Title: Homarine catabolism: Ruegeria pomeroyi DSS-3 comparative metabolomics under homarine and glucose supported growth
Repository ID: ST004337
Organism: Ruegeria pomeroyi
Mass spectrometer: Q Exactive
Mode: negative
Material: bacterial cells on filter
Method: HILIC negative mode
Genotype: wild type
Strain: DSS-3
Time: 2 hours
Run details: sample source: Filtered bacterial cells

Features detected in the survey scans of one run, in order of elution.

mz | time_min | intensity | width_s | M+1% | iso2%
128.0342 | 0.09 | 3.5e5 | 5 | - | -
115.0025 | 0.09 | 3.3e5 | 7 | - | -
96.0555 | 0.09 | 3.0e5 | 6 | - | -
129.0546 | 0.09 | 2.3e5 | 4 | - | -
99.0075 | 0.09 | 2.2e5 | 7 | - | -
89.0232 | 0.09 | 2.2e5 | 6 | - | -
121.0284 | 0.09 | 2.1e5 | 7 | - | -
73.0157 | 0.09 | 2.0e5 | 5 | - | -
127.0391 | 0.09 | 1.7e5 | 6 | - | -
198.0225 | 0.09 | 1.6e5 | 5 | - | -
92.0493 | 0.09 | 1.6e5 | 28 | - | -
111.0440 | 0.09 | 1.0e5 | 6 | - | -
88.0392 | 0.13 | 2.0e5 | 7 | - | -
241.2170 | 0.13 | 1.5e5 | 7 | - | -
124.0869 | 0.13 | 1.1e5 | 7 | - | -
61.0160 | 0.13 | 7.1e4 | 8 | - | -
146.0238 | 0.13 | 5.9e4 | 9 | - | -
329.2698 | 0.15 | 1.8e5 | 6 | - | -
61.0256 | 0.15 | 4.6e4 | 10 | - | -
118.0398 | 0.16 | 1.0e5 | 4 | - | -
272.8834 | 0.16 | 9.8e4 | 10 | - | -
95.9749 | 0.16 | 5.1e4 | 21 | - | -
336.3272 | 0.18 | 1.1e5 | 87 | - | -
138.9095 | 0.18 | 6.2e4 | 15 | - | -
102.0548 | 0.19 | 1.2e5 | 12 | - | -
214.0803 | 0.21 | 1.3e5 | 14 | - | -
110.0429 | 0.21 | 3.8e4 | 16 | - | -
100.9449 | 0.24 | 1.4e5 | 33 | - | -
61.0168 | 0.24 | 1.2e5 | 7 | - | -
214.0809 | 0.26 | 1.4e5 | 17 | - | -
250.1447 | 0.28 | 5.1e4 | 44 | - | -
123.9009 | 0.28 | 3.8e4 | 27 | - | -
102.0548 | 0.30 | 1.1e5 | 63 | - | -
89.0133 | 0.31 | 3.8e4 | 12 | - | -
91.0208 | 0.34 | 1.4e5 | 18 | - | -
138.0298 | 0.34 | 4.9e4 | 31 | - | -
206.1626 | 0.34 | 3.8e4 | 16 | - | -
164.0344 | 0.38 | 3.4e4 | 13 | - | -
227.0103 | 0.41 | 3.4e4 | 4 | - | -
173.0458 | 0.43 | 4.9e4 | 41 | - | -
152.0457 | 0.43 | 4.2e4 | 41 | - | -
206.0464 | 0.43 | 4.0e4 | 26 | - | -
152.0343 | 0.43 | 3.5e4 | 10 | - | -
108.0385 | 0.43 | 3.4e4 | 9 | - | -
186.0777 | 0.44 | 1.1e5 | 6 | - | -
117.0181 | 0.44 | 1.0e5 | 16 | - | -
202.0727 | 0.44 | 3.6e4 | 14 | - | -
162.0777 | 0.46 | 5.5e4 | 17 | - | -
162.9592 | 0.46 | 4.0e4 | 20 | - | -
61.0165 | 0.49 | 7.6e4 | 4 | - | -
188.0926 | 0.52 | 5.3e4 | 8 | - | -
228.9314 | 0.56 | 3.6e4 | 13 | - | -
206.1625 | 0.57 | 3.9e4 | 17 | - | -
283.6297 | 0.59 | 3.8e4 | 21 | - | -
118.0036 | 0.59 | 3.8e4 | 13 | - | -
61.0257 | 0.59 | 3.7e4 | 20 | - | -
61.0269 | 0.59 | 3.3e4 | 10 | - | -
105.0446 | 0.61 | 3.2e5 | 6 | - | -
120.0555 | 0.61 | 3.2e5 | 8 | - | -
121.0508 | 0.61 | 2.5e5 | 5 | - | -
148.0506 | 0.61 | 2.5e5 | 6 | - | -
133.0509 | 0.61 | 2.2e5 | 5 | - | -
131.0353 | 0.61 | 2.1e5 | 5 | - | -
118.0399 | 0.61 | 2.1e5 | 6 | - | -
163.0616 | 0.61 | 2.1e5 | 5 | - | -
159.0667 | 0.61 | 2.0e5 | 5 | - | -
171.0667 | 0.61 | 1.8e5 | 6 | - | -
147.0666 | 0.61 | 1.8e5 | 5 | - | -
186.0777 | 0.61 | 1.5e5 | 5 | - | -
157.0510 | 0.61 | 1.5e5 | 6 | - | -
173.0824 | 0.61 | 1.2e5 | 5 | - | -
96.9762 | 0.61 | 1.2e5 | 45 | - | -
135.0665 | 0.61 | 1.1e5 | 4 | - | -
144.0557 | 0.61 | 1.0e5 | 5 | - | -
121.0396 | 0.61 | 9.9e4 | 6 | - | -
198.0780 | 0.61 | 9.5e4 | 6 | - | -
116.0243 | 0.61 | 7.7e4 | 7 | - | -
146.0350 | 0.61 | 7.0e4 | 15 | - | -
119.0603 | 0.61 | 6.4e4 | 14 | - | -
84.0272 | 0.61 | 6.3e4 | 24 | - | -
140.0454 | 0.61 | 5.6e4 | 6 | - | -
94.0034 | 0.61 | 4.6e4 | 9 | - | -
200.0936 | 0.61 | 4.3e4 | 11 | - | -
135.0554 | 0.61 | 4.2e4 | 31 | - | -
104.0242 | 0.61 | 3.9e4 | 12 | - | -
61.0033 | 0.62 | 5.5e4 | 8 | - | -
76.0027 | 0.64 | 6.2e4 | 15 | - | -
77.9684 | 0.64 | 3.9e4 | 19 | - | -
123.0665 | 0.66 | 4.2e4 | 18 | - | -
122.9665 | 0.69 | 5.8e4 | 56 | - | -
98.0348 | 0.69 | 5.3e4 | 25 | - | -
239.1399 | 0.70 | 1.1e5 | 67 | - | -
147.0666 | 0.72 | 1.5e5 | 8 | - | -
131.0353 | 0.72 | 1.3e5 | 7 | - | -
93.0082 | 0.72 | 9.9e4 | 5 | - | -
172.0621 | 0.72 | 6.5e4 | 8 | - | -
107.0370 | 0.72 | 4.4e4 | 19 | - | -
188.9388 | 0.75 | 4.8e4 | 47 | - | -
194.9392 | 0.75 | 4.0e4 | 62 | - | -
143.0704 | 0.75 | 3.5e4 | 30 | - | -
146.9650 | 0.77 | 8.2e4 | 59 | - | -
96.9836 | 0.77 | 5.4e4 | 34 | - | -
135.9700 | 0.77 | 3.3e4 | 10 | - | -
214.0811 | 0.79 | 1.1e5 | 14 | - | -
238.1275 | 0.79 | 6.1e4 | 43 | - | -
474.2859 | 0.79 | 4.2e4 | 26 | - | -
61.0006 | 0.80 | 2.5e5 | 54 | - | -
61.0359 | 0.80 | 8.2e4 | 10 | - | -
164.0345 | 0.80 | 3.3e4 | 31 | - | -
148.1122 | 0.80 | 3.3e4 | 13 | - | -
272.8833 | 0.85 | 4.8e4 | 27 | - | -
204.9128 | 0.85 | 3.4e4 | 12 | - | -
61.0164 | 0.87 | 7.3e4 | 19 | - | -
61.0267 | 0.87 | 4.4e4 | 23 | - | -
162.9592 | 0.87 | 4.0e4 | 33 | - | -
157.0510 | 0.88 | 1.2e5 | 12 | - | -
67.0289 | 0.88 | 7.6e4 | 43 | - | -
162.0777 | 0.88 | 6.6e4 | 23 | - | -
133.0396 | 0.88 | 4.8e4 | 12 | - | -
184.0620 | 0.88 | 3.3e4 | 10 | - | -
76.9868 | 0.90 | 8.3e4 | 9 | - | -
61.0044 | 0.90 | 3.8e4 | 8 | - | -
226.9774 | 0.90 | 3.3e4 | 10 | - | -
225.0889 | 0.91 | 4.3e4 | 17 | - | -
161.0823 | 0.91 | 3.8e4 | 10 | - | -
61.0167 | 0.93 | 1.1e5 | 10 | - | -
121.0396 | 0.93 | 4.5e4 | 10 | - | -
190.0728 | 0.93 | 4.5e4 | 7 | - | -
187.0617 | 0.93 | 3.9e4 | 17 | - | -
115.0501 | 0.93 | 3.7e4 | 10 | - | -
61.0096 | 0.93 | 3.4e4 | 13 | - | -
90.0086 | 0.95 | 6.0e4 | 13 | - | -
119.0603 | 0.95 | 5.2e4 | 23 | - | -
149.0459 | 0.96 | 5.1e4 | 11 | - | -
474.2855 | 1.03 | 5.1e4 | 7 | - | -
120.0193 | 1.03 | 3.6e4 | 17 | - | -
204.9126 | 1.04 | 3.8e4 | 6 | - | -
77.9683 | 1.06 | 3.4e4 | 14 | - | -
61.0031 | 1.08 | 6.6e4 | 11 | - | -
170.9960 | 1.08 | 4.2e4 | 52 | - | -
235.9533 | 1.08 | 4.0e4 | 10 | - | -
123.0552 | 1.11 | 1.7e5 | 15 | - | -
161.0823 | 1.11 | 4.2e4 | 8 | - | -
104.0242 | 1.11 | 4.1e4 | 6 | - | -
100.0028 | 1.11 | 3.9e4 | 6 | - | -
140.0455 | 1.11 | 3.4e4 | 23 | - | -
94.0286 | 1.11 | 3.3e4 | 21 | - | -
172.0621 | 1.13 | 6.0e4 | 13 | - | -
226.9672 | 1.13 | 3.7e4 | 6 | - | -
100.9449 | 1.14 | 1.5e5 | 32 | - | -
672.4872 | 1.14 | 8.6e4 | 7 | - | -
337.3305 | 1.14 | 3.7e4 | 22 | - | -
143.0703 | 1.14 | 3.7e4 | 17 | - | -
126.9039 | 1.14 | 3.5e4 | 14 | - | -
61.0006 | 1.16 | 2.1e5 | 22 | - | -
214.0810 | 1.16 | 1.2e5 | 15 | - | -
92.0242 | 1.17 | 2.9e5 | 11 | - | -
66.0085 | 1.17 | 1.5e5 | 5 | - | -
124.0504 | 1.17 | 1.4e5 | 4 | - | -
149.0458 | 1.17 | 7.1e4 | 9 | - | -
84.0191 | 1.17 | 5.6e4 | 7 | - | -
98.0348 | 1.17 | 5.0e4 | 9 | - | -
152.0456 | 1.17 | 4.3e4 | 13 | - | -
164.0456 | 1.17 | 4.1e4 | 6 | - | -
160.0507 | 1.17 | 4.0e4 | 8 | - | -
164.0820 | 1.17 | 3.9e4 | 14 | - | -
174.0776 | 1.17 | 3.6e4 | 9 | - | -
135.0554 | 1.17 | 3.3e4 | 5 | - | -
773.5330 | 1.19 | 7.3e4 | 6 | 55 | -
686.5023 | 1.19 | 6.5e4 | 8 | - | -
61.0151 | 1.19 | 5.8e4 | 35 | - | -
859.3806 | 1.22 | 8.3e4 | 7 | - | -
683.2762 | 1.22 | 6.9e4 | 15 | - | -
445.0335 | 1.22 | 4.4e4 | 14 | - | -
426.9676 | 1.24 | 2.3e5 | 11 | - | -
465.0396 | 1.24 | 1.3e5 | 13 | - | -
481.0346 | 1.24 | 1.2e5 | 13 | - | -
154.0864 | 1.24 | 1.1e5 | 6 | - | -
429.0725 | 1.24 | 9.4e4 | 11 | - | -
165.0401 | 1.24 | 8.7e4 | 9 | - | -
479.0695 | 1.24 | 8.2e4 | 12 | - | -
239.0594 | 1.24 | 5.3e4 | 18 | - | -
313.0784 | 1.24 | 4.0e4 | 6 | - | -
265.1573 | 1.24 | 3.4e4 | 23 | - | -
297.1524 | 1.24 | 3.4e4 | 8 | - | -
611.2553 | 1.25 | 2.8e5 | 14 | 31 | -
415.0572 | 1.25 | 6.9e4 | 12 | - | -
401.0273 | 1.27 | 1.7e5 | 10 | - | -
597.4219 | 1.27 | 4.6e4 | 6 | - | -
655.4631 | 1.27 | 4.2e4 | 11 | - | -
89.0133 | 1.27 | 3.4e4 | 31 | - | -
365.0604 | 1.28 | 1.6e5 | 10 | - | -
481.3377 | 1.28 | 8.4e4 | 11 | - | -
568.2320 | 1.28 | 6.5e4 | 14 | - | -
173.0458 | 1.28 | 5.1e4 | 24 | - | -
539.3797 | 1.28 | 4.7e4 | 16 | - | -
164.0457 | 1.28 | 3.7e4 | 10 | - | -
315.0638 | 1.30 | 1.6e5 | 9 | - | -
337.0150 | 1.30 | 1.1e5 | 10 | - | -
379.0759 | 1.30 | 6.3e4 | 9 | - | -
